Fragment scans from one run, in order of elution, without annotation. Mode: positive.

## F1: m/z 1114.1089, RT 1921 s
strong (>30%): 275.933 404.702 420.042 445.695 569.701 586.294 642.896 654.718 666.089 758.666 787.676 907.016 1081.933 1096.730

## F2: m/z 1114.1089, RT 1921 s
strong (>30%): 1096.039
medium (5-30%): 717.725 731.723 786.825 787.823 861.786 1045.712 1054.092 1070.966 1077.915 1082.061 1097.055 1104.898 1105.567

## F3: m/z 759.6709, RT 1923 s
strong (>30%): 665.693 683.683 701.691
weak (<5%): 702.449 741.589

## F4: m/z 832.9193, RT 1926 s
strong (>30%): 300.325 832.920
medium (5-30%): 272.294 296.330 328.357 356.388 814.909
weak (<5%): 268.299 282.315 301.329 310.346 324.362 352.393 815.912

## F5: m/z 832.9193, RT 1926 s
strong (>30%): 300.320 328.362 815.033
medium (5-30%): 272.286 296.314 356.403 816.018

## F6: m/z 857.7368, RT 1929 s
strong (>30%): 165.091 179.106 441.372
medium (5-30%): 151.075 175.075 177.091 189.091 191.106 205.122 217.122 219.137 325.142 443.387 591.439

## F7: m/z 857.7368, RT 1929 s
strong (>30%): 441.399 591.481
medium (5-30%): 443.443 593.479 839.956
weak (<5%): 179.106 189.065 415.404 429.427 442.027 577.628 579.617 633.695 839.266

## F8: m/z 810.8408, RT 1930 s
strong (>30%): 810.841
weak (<5%): 809.845 810.264 810.337 810.404 810.473 810.544 810.603 811.072 811.133 811.205 811.275

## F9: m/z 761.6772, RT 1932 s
strong (>30%): 761.674
medium (5-30%): 184.073 402.356 495.345 667.602
weak (<5%): 109.102 231.065 385.329 386.336 401.349 403.360 623.246 692.310 743.371

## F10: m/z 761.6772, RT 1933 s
strong (>30%): 667.675 685.679 702.814 703.694
medium (5-30%): 666.700 684.775 743.630
weak (<5%): 495.339 692.455 701.780 704.722 742.739

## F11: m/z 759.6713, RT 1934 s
strong (>30%): 384.325 401.351
medium (5-30%): 665.598
weak (<5%): 137.133 145.100 324.298 365.025 401.028 430.371 488.013 547.331 584.072 586.583 711.927

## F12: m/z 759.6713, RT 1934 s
strong (>30%): 665.662 683.671 701.676

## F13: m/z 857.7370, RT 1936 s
strong (>30%): 165.091 179.106 441.372
medium (5-30%): 151.075 175.075 177.091 189.091 205.122 217.122 219.137 443.387 591.440
weak (<5%): 191.106 203.106

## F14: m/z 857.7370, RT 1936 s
strong (>30%): 441.373 591.473
medium (5-30%): 443.403 593.486 839.873
weak (<5%): 179.083 245.099 415.432 417.435 429.461 577.524 579.490 590.547 592.189

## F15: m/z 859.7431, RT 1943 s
strong (>30%): 165.091 166.094 179.106 442.375
medium (5-30%): 151.075 175.075 176.078 177.091 180.110 189.091 441.372 443.380 444.391 593.447

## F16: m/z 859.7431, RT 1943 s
strong (>30%): 441.379 442.392 443.372 592.515 593.473 841.669
medium (5-30%): 444.383 445.389 591.502 594.483 595.531 842.699
weak (<5%): 429.525 823.735

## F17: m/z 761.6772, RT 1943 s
strong (>30%): 761.676
medium (5-30%): 184.073 385.329 402.356 403.361 495.344 667.602 692.314
weak (<5%): 97.101 386.333 401.350 623.242 666.607 683.810

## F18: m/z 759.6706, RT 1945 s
strong (>30%): 665.655 683.670 701.654
weak (<5%): 702.374

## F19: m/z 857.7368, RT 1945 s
strong (>30%): 165.091 179.106 441.372
medium (5-30%): 151.075 175.075 177.091 189.091 191.106 205.122 217.122 219.137 443.387 591.440
weak (<5%): 325.142

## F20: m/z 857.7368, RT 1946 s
strong (>30%): 441.348 591.432
medium (5-30%): 443.379 593.434
weak (<5%): 179.096 189.114 245.109 415.411 417.421 429.303 579.496 592.144 839.851

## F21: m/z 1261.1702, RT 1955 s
strong (>30%): 1244.255
medium (5-30%): 814.808 815.809 828.837 829.816 847.068 1202.211 1204.272 1216.209 1225.924 1230.237 1243.647 1245.175 1253.326

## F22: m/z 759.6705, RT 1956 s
strong (>30%): 384.325 401.351
medium (5-30%): 355.296 665.596 759.680
weak (<5%): 98.052 102.127 171.006 171.012 184.074 246.830 269.949 399.259 664.742

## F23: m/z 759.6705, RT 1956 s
strong (>30%): 683.686 701.658
medium (5-30%): 665.699
weak (<5%): 665.083 702.554

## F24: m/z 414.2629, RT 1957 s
strong (>30%): 396.241 397.222 414.257
medium (5-30%): 215.997 395.379
weak (<5%): 109.080 200.129 201.138 217.047 255.159 283.224 297.227 301.325 311.254

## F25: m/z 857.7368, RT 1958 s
strong (>30%): 151.075 165.091 441.372

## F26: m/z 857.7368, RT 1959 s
strong (>30%): 441.410 591.545
medium (5-30%): 443.455 590.772 593.545 839.831
weak (<5%): 415.434 429.470 442.037

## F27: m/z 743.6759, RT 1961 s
strong (>30%): 667.604 685.616
medium (5-30%): 674.345 725.537 743.665
weak (<5%): 675.377 724.505 726.526

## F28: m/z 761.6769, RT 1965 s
strong (>30%): 685.673 703.650
medium (5-30%): 666.821 667.689 684.706 702.680 743.544
weak (<5%): 495.408 692.464 704.318

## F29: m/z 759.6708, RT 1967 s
strong (>30%): 665.672 683.685 701.678
weak (<5%): 702.391

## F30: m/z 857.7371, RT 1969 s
strong (>30%): 165.091 179.106 441.372
medium (5-30%): 151.075 175.075 177.091 189.091 191.106 205.122 217.122 219.137 325.143 443.388 591.439

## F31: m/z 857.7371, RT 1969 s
strong (>30%): 441.353 591.439
medium (5-30%): 443.403 593.506 839.696
weak (<5%): 188.993 415.339 417.458 429.385 442.013 577.475 579.483 592.526 633.480

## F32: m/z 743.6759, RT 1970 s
strong (>30%): 667.654 685.630
medium (5-30%): 674.397 725.677
weak (<5%): 675.416 686.397 724.937 726.557

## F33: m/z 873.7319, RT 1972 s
strong (>30%): 591.363 607.485 855.715 856.999
medium (5-30%): 415.396 433.393 439.346 441.378 443.494 455.413 457.314 589.484 593.480 805.440

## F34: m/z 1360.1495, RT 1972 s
strong (>30%): 855.738 857.741 873.714 1302.080 1342.042
medium (5-30%): 441.426 589.450 591.543 1300.182
weak (<5%): 813.779 930.870 931.862 1324.456 1343.179

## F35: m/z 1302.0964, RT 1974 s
strong (>30%): 1302.087
medium (5-30%): 165.091 857.738 873.723 1284.070
weak (<5%): 403.061 560.423 568.059 573.433 585.734 854.724 855.721 856.725 1033.735

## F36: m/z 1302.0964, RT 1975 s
strong (>30%): 1284.138
medium (5-30%): 855.848 857.885 859.889 873.825 989.994 1004.992 1017.931 1266.196 1285.093
weak (<5%): 856.802 987.917 1004.015 1005.990

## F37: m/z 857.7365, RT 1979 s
strong (>30%): 441.368 591.431
medium (5-30%): 443.409 593.479 839.769
weak (<5%): 179.021 189.013 415.326 417.388 429.374 577.457 579.458 633.493

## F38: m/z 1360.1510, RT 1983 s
strong (>30%): 855.676 857.738 873.689 1302.152 1342.070
medium (5-30%): 441.396 589.473 591.410 1284.036 1300.134 1301.430 1324.005
weak (<5%): 932.000 1343.101

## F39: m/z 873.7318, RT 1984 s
strong (>30%): 855.760
medium (5-30%): 439.377 441.372 589.576 591.532 593.471 607.512 805.506 856.850
weak (<5%): 443.385 457.459 578.718 595.399 837.218

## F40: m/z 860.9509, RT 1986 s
strong (>30%): 300.325 860.950
medium (5-30%): 296.331 356.388
weak (<5%): 272.294 282.315 297.334 301.329 328.357 338.378 352.393 357.391 842.941 843.943

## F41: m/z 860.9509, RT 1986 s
strong (>30%): 300.321 356.396 843.067
medium (5-30%): 296.310 328.362 338.403 844.095

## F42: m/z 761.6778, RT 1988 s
strong (>30%): 667.688 685.693 702.800 703.674
medium (5-30%): 666.733 684.753 743.616
weak (<5%): 692.409 701.580 704.412 744.491

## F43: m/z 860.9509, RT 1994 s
strong (>30%): 860.949
medium (5-30%): 296.331 300.325 356.388
weak (<5%): 282.315 301.329 324.362 328.357 338.378 352.393 357.391 842.940 843.944

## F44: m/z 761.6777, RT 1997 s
strong (>30%): 667.602 761.680
medium (5-30%): 184.073 385.329 386.332 401.352 402.355 403.359 495.344
weak (<5%): 111.116 133.085 384.327 666.590 692.308

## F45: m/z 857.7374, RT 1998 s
strong (>30%): 165.091 179.106 441.372
medium (5-30%): 151.075 175.075 177.091 189.091 191.106 205.122 219.138 325.142 443.388 591.439
weak (<5%): 203.106

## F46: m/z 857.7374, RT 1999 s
strong (>30%): 441.364 591.514
medium (5-30%): 443.417 590.657 593.474 839.785
weak (<5%): 179.122 415.364 429.368 577.490 579.612 633.474 821.703 840.745

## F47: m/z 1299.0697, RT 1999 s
strong (>30%): 165.091 485.362 589.423 853.703 871.715 1282.066
medium (5-30%): 325.142 587.407 629.454 815.726 855.719 856.720 857.724 870.706

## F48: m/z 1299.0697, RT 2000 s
strong (>30%): 853.724 1282.082
medium (5-30%): 589.445 629.510 815.779 855.875 856.830 857.774 870.795 871.783 1001.852 1015.856 1033.883 1264.195

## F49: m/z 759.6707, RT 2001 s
strong (>30%): 384.325 401.351
medium (5-30%): 665.597
weak (<5%): 95.085 101.948 184.074 194.824 195.939 267.829 326.320 431.304 431.886 444.987 567.056

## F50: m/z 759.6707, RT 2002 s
strong (>30%): 683.698 701.676
medium (5-30%): 665.706
weak (<5%): 665.087

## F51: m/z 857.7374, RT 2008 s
strong (>30%): 165.091 179.106 441.372
medium (5-30%): 151.075 175.075 177.091 189.091 191.106 205.122 217.122 219.138 325.142 443.387 591.439

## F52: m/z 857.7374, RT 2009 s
strong (>30%): 441.416 591.503
medium (5-30%): 443.401 579.478 590.665 593.517 839.712
weak (<5%): 179.033 415.350 417.491 429.294 577.515 633.560 840.727

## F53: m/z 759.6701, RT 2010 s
strong (>30%): 384.326 401.351
medium (5-30%): 665.596
weak (<5%): 102.127 123.116 137.130 180.191 276.949 353.253 450.654 480.981 623.772 662.621 738.487

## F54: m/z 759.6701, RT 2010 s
strong (>30%): 665.628 683.696 701.643
weak (<5%): 683.095 702.247

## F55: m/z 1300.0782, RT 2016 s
strong (>30%): 853.704 1300.076
medium (5-30%): 165.091 325.143 485.361 587.408 589.423 605.416 629.455 815.725 870.708 871.714 1015.774 1282.068

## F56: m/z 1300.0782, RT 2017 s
strong (>30%): 853.727 1282.115
medium (5-30%): 325.086 589.438 629.434 815.760 855.792 870.803 871.810 997.921 1001.814 1015.853 1254.163 1264.153

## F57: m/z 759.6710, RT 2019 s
strong (>30%): 665.597 683.630 701.652

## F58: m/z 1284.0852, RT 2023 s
strong (>30%): 855.721 1284.083
medium (5-30%): 165.091 325.142 453.372 469.366 589.424 815.726 854.712 999.778 1266.071
weak (<5%): 323.127 837.709 867.722

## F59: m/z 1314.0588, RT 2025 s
strong (>30%): 1296.048 1314.050
medium (5-30%): 165.091 483.346 601.387 867.684 1016.743 1029.751 1278.036
weak (<5%): 457.330 549.392 922.701 1011.740 1268.055

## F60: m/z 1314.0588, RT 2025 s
strong (>30%): 1296.179
medium (5-30%): 747.832 1029.908 1278.215
weak (<5%): 857.778 867.821 885.798 1297.062

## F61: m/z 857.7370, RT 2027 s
strong (>30%): 441.398 591.519
medium (5-30%): 443.431 590.660 593.500 839.805
weak (<5%): 178.990 415.470 429.428 577.524 579.500 589.513 633.607 829.873

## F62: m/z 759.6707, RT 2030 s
strong (>30%): 665.686 683.689 701.681

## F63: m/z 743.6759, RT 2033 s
strong (>30%): 667.642 685.653
medium (5-30%): 674.351 675.393 725.623
weak (<5%): 724.716 726.559

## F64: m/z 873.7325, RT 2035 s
strong (>30%): 607.486 855.728
medium (5-30%): 589.567 805.490 856.714
weak (<5%): 457.393 576.593 595.379 719.290 737.259 747.934 806.425 815.507 837.686

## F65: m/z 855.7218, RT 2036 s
strong (>30%): 589.473
medium (5-30%): 325.142 427.413 439.380 577.515 827.827 837.783 838.625
weak (<5%): 191.034 323.151 441.420 576.554 591.443 603.558

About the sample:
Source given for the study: soil microbial community
Instrument: LTQ Orbitrap Velos Pro
Run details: treatment: rewetting with water to 19% gravimetric water; time: 20 min after wet-up; method: LC-MS/MS positive mode, reversed-phase lipidomics; material: arid grassland soil
Title: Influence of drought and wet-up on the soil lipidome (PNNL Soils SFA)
